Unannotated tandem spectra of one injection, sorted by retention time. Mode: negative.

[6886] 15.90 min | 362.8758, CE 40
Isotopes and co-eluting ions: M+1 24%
m/e: 71.619; 96.361; 99.925; 115.921; 218.275
Int.: 569; 529; 1000; 623; 584

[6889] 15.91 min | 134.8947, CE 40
m/e: 99.926; 134.895
Int.: 70; 1000

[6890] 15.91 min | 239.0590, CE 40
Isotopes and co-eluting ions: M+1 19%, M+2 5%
m/e: 63.092; 65.014; 74.990; 91.022; 93.001; 103.119; 116.929; 149.010; 206.996; 223.029; 228.948
Int.: 23; 21; 118; 159; 170; 23; 97; 42; 32; 1000; 25

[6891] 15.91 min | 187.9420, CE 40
m/e: 62.747; 63.873; 74.457; 82.790; 92.087; 99.925; 127.054
Int.: 168; 157; 168; 177; 1000; 198; 178

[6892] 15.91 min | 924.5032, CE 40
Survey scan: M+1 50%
m/e: 99.925; 114.934; 116.929; 132.071; 268.289; 674.394
Int.: 42; 34; 1000; 33; 37; 34

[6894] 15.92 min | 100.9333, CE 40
m/e: 83.930; 100.933
Int.: 13; 1000

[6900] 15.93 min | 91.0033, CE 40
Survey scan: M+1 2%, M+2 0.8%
m/e: 65.014; 65.950; 85.048
Int.: 1000; 410; 389

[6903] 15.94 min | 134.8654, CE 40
m/e: 99.926; 134.866
Int.: 330; 1000

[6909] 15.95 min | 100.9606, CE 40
m/e: 83.930; 100.961
Int.: 60; 1000

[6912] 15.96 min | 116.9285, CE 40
m/e: 92.081; 99.926; 116.929
Int.: 10; 359; 1000

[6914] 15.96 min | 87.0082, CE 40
m/e: 57.209; 57.758; 60.165; 60.559; 66.131; 77.889; 87.008
Int.: 168; 189; 174; 205; 194; 181; 1000

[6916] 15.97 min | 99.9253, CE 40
m/e: 83.930; 97.931; 99.926
Int.: 10; 59; 1000

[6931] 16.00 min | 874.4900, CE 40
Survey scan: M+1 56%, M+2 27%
m/e: 99.926; 116.929
Int.: 56; 1000

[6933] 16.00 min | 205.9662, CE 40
m/e: 65.014; 99.926; 106.041; 109.934; 120.021; 180.968
Int.: 141; 402; 1000; 127; 93; 110

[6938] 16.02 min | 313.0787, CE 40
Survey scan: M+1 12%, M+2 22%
m/e: 74.990; 91.022; 93.001; 100.933; 115.920; 177.884; 289.083
Int.: 367; 1000; 387; 53; 50; 47; 43

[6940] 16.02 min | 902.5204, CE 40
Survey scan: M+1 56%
m/e: 99.926; 115.921; 116.929; 117.928; 558.026; 701.565
Int.: 61; 44; 1000; 51; 35; 32

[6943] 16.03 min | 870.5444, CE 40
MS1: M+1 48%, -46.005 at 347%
m/e: 81.987; 92.088; 112.986; 236.246; 283.267; 341.656; 536.949
Int.: 115; 438; 1000; 130; 127; 140; 135

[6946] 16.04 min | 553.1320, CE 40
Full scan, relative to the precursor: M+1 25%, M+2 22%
m/e: 50.437; 63.633; 86.678; 99.926; 116.929; 151.244; 201.718; 344.640; 553.140
Int.: 118; 117; 104; 182; 1000; 115; 105; 124; 146

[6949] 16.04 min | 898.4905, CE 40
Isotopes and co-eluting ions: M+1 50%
m/e: 84.902; 99.858; 99.926; 112.986; 114.934; 116.929; 182.818; 190.992; 200.874; 258.938; 364.179; 644.982; 864.729; 886.117
Int.: 23; 24; 103; 35; 52; 1000; 24; 24; 24; 24; 24; 35; 27; 33

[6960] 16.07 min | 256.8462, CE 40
m/e: 99.926; 116.929
Int.: 72; 1000

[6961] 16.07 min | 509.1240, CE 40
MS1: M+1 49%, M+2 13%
m/e: 50.073; 79.957; 92.081; 99.925; 110.146; 177.904; 177.939; 178.874; 179.918; 419.001; 509.125
Int.: 182; 318; 404; 1000; 144; 359; 291; 146; 224; 190; 559

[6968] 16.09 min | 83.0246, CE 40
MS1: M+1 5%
m/e: 59.060; 66.959; 68.001; 83.025
Int.: 6; 12; 15; 1000

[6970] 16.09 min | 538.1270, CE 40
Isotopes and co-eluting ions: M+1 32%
m/e: 51.929; 99.926; 116.929; 147.841; 279.214; 477.832
Int.: 209; 1000; 266; 220; 227; 243

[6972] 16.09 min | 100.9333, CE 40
m/e: 83.930; 100.933
Int.: 13; 1000

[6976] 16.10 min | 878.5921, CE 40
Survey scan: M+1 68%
m/e: 116.929; 271.990; 434.997; 638.114
Int.: 969; 913; 892; 1000

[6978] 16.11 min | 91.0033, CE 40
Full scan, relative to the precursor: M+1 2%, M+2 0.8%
m/e: 64.019; 65.014
Int.: 171; 1000

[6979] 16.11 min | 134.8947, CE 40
m/e: 99.926; 134.895
Int.: 76; 1000

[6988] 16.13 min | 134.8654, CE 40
m/e: 99.926; 134.866
Int.: 333; 1000

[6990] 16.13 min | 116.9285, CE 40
m/e: 99.926; 100.925; 116.929
Int.: 342; 8; 1000

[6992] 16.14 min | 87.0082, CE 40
m/e: 53.652; 53.964; 64.926; 87.008
Int.: 188; 218; 193; 1000

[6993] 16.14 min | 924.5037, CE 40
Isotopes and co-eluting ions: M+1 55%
m/e: 73.989; 99.926; 114.934; 116.929; 358.935
Int.: 35; 51; 57; 1000; 38

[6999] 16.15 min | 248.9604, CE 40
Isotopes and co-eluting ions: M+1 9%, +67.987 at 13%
m/e: 57.881; 62.892; 72.251; 106.520; 112.986; 137.270
Int.: 233; 232; 207; 205; 1000; 217

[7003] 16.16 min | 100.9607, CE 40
m/e: 83.930; 100.961
Int.: 54; 1000

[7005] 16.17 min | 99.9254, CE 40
m/e: 71.961; 83.930; 90.099; 97.931; 99.926
Int.: 6; 10; 7; 65; 1000

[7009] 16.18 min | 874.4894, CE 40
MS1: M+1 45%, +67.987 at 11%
m/e: 99.926; 116.929
Int.: 64; 1000

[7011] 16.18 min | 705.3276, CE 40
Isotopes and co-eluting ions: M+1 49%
m/e: 52.901; 60.993; 99.926; 100.934; 105.084; 115.921; 116.124; 116.929; 215.829; 282.699; 349.768
Int.: 67; 75; 329; 339; 69; 146; 67; 1000; 76; 77; 83

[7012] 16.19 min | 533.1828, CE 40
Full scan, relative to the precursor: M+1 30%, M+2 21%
m/e: 61.645; 62.232; 164.476; 237.479; 257.873; 354.403
Int.: 737; 791; 795; 948; 1000; 914

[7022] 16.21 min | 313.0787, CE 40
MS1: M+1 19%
m/e: 59.967; 74.990; 91.022; 93.001; 100.934; 115.921
Int.: 46; 507; 1000; 271; 65; 63

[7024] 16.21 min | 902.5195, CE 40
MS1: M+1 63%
m/e: 99.926; 100.933; 105.891; 116.929; 117.929; 382.221; 438.517; 537.481; 640.142; 853.791
Int.: 50; 36; 37; 1000; 82; 43; 46; 45; 47; 47

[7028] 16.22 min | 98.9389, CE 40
m/e: 66.995; 81.936; 85.885; 98.939
Int.: 11; 15; 15; 1000

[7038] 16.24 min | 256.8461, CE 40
m/e: 99.926; 116.929
Int.: 74; 1000

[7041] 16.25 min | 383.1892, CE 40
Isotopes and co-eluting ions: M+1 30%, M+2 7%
m/e: 72.891; 84.938; 99.926; 100.934; 115.921; 116.929; 132.017; 190.090; 383.189
Int.: 23; 46; 410; 173; 180; 1000; 25; 26; 402

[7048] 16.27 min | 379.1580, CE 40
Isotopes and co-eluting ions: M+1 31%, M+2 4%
m/e: 84.938; 89.945; 99.926; 100.934; 115.921; 116.929; 136.977; 165.932; 379.159
Int.: 90; 62; 525; 237; 87; 1000; 52; 51; 129

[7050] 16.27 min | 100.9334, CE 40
m/e: 83.930; 92.081; 100.933
Int.: 14; 9; 1000

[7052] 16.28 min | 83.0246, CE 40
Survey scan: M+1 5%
m/e: 66.959; 68.001; 83.025
Int.: 16; 11; 1000

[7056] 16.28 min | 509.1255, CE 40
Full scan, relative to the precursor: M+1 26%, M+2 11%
m/e: 79.957; 92.087; 99.925; 115.921; 150.030; 166.117; 199.132; 292.200; 509.129
Int.: 1000; 291; 511; 259; 223; 300; 247; 254; 498

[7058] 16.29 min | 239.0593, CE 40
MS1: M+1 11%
m/e: 51.922; 74.990; 88.877; 91.022; 93.001; 115.920; 116.929; 143.058; 146.138; 149.009; 194.907; 206.998; 223.029
Int.: 21; 132; 20; 128; 105; 33; 94; 22; 21; 49; 37; 28; 1000

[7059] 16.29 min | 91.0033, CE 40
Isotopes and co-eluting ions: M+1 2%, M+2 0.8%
m/e: 65.014; 68.886
Int.: 1000; 388

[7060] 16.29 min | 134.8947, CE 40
m/e: 99.926; 134.895
Int.: 75; 1000

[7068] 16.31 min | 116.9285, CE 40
m/e: 90.010; 99.926; 100.926; 116.929
Int.: 8; 345; 9; 1000

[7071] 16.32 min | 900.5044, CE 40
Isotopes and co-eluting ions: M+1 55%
m/e: 99.925; 116.929; 265.772; 394.862; 512.242; 519.315; 527.642; 693.062
Int.: 54; 1000; 33; 34; 37; 41; 32; 35

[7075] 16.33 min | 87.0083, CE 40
m/e: 65.390; 87.008
Int.: 244; 1000

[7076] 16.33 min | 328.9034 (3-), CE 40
m/e: 82.816; 90.933; 102.933; 111.007; 125.221; 146.923; 283.265; 335.361; 363.533; 681.696; 822.577
Int.: 92; 405; 159; 83; 91; 151; 1000; 99; 91; 103; 109

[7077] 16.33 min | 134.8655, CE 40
m/e: 99.926; 134.866
Int.: 491; 1000

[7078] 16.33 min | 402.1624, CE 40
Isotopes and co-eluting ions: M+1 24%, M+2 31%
m/e: 55.998; 80.899; 99.925; 118.900; 135.903; 402.162
Int.: 208; 268; 1000; 557; 244; 470

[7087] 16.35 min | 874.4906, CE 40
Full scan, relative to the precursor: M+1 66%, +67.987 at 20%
m/e: 92.088; 99.926; 116.929
Int.: 65; 27; 1000

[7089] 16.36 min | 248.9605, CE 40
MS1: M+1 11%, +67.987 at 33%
m/e: 50.246; 51.355; 58.153; 64.667; 68.568; 73.982; 92.086; 112.986; 161.254; 169.785; 171.618; 214.705
Int.: 203; 198; 233; 221; 205; 213; 298; 1000; 260; 220; 226; 216

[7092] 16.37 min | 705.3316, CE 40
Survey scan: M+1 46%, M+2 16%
m/e: 99.926; 100.934; 115.921; 116.880; 116.928; 181.169; 349.962; 705.337
Int.: 423; 417; 337; 49; 1000; 50; 50; 180

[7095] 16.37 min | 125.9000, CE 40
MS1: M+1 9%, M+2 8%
m/e: 86.875; 94.093; 112.127; 125.900
Int.: 90; 89; 75; 1000

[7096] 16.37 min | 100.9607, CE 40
m/e: 83.931; 100.961
Int.: 57; 1000

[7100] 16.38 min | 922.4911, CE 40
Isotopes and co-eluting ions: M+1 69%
m/e: 99.925; 116.929; 513.236; 562.997; 746.050
Int.: 47; 1000; 23; 23; 25

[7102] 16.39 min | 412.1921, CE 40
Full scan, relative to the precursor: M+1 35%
m/e: 59.029; 90.097; 99.926; 116.929; 412.192
Int.: 218; 193; 1000; 282; 245

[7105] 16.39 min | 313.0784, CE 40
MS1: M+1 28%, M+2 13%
m/e: 72.060; 74.990; 91.022; 93.001; 116.929; 163.989; 192.825; 197.843
Int.: 34; 361; 1000; 395; 43; 34; 33; 37

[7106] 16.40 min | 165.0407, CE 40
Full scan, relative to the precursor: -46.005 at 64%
m/e: 64.039; 66.009; 74.990; 82.041; 93.001; 121.029; 149.010; 165.041
Int.: 44; 85; 94; 73; 59; 54; 1000; 82

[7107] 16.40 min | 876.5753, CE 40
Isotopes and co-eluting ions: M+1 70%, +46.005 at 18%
m/e: 78.959; 116.928; 117.929; 118.927; 223.028; 281.249; 310.319; 463.737; 580.074; 687.060
Int.: 94; 1000; 75; 82; 85; 156; 75; 68; 83; 85

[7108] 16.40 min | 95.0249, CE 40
m/e: 68.014; 79.957; 95.025
Int.: 487; 624; 1000

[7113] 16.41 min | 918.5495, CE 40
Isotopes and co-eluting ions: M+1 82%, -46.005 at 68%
m/e: 79.907; 112.986; 315.223; 358.246; 700.162
Int.: 223; 1000; 233; 244; 251

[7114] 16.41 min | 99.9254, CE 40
m/e: 73.085; 83.931; 97.931; 99.926
Int.: 7; 14; 74; 1000

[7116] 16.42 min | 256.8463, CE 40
m/e: 99.926; 116.929
Int.: 80; 1000

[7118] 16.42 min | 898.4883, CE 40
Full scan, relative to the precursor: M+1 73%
m/e: 83.035; 99.926; 112.986; 116.929; 119.947; 152.803; 179.906; 356.785
Int.: 31; 48; 53; 1000; 33; 35; 31; 39

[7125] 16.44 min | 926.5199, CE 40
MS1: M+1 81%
m/e: 69.028; 99.926; 116.929; 117.929; 244.745; 315.875; 340.724; 344.789; 443.528; 560.257
Int.: 36; 54; 1000; 54; 35; 49; 35; 40; 44; 39

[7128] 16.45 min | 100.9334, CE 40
m/e: 83.930; 100.933
Int.: 15; 1000

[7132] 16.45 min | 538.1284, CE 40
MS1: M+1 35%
m/e: 51.942; 74.989; 99.926; 202.228; 447.453; 500.762
Int.: 214; 200; 1000; 195; 231; 235

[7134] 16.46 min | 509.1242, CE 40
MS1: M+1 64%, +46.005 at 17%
m/e: 79.957; 97.029; 99.926; 162.916; 177.903; 192.015; 227.921; 502.261; 509.128
Int.: 852; 207; 1000; 219; 327; 284; 215; 247; 371

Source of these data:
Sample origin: Canis lupus familiaris
MS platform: Thermo Q Exactive Orbitrap
Preparation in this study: Serum (100 µL) precipitated with 8:1:1 acetonitrile:methanol:acetone, dried, reconstituted in 0.1% formic acid; reversed-phase C18-PFP UHPLC, Q Exactive Orbitrap, positive and negative ESI separate injections.
Material: serum
This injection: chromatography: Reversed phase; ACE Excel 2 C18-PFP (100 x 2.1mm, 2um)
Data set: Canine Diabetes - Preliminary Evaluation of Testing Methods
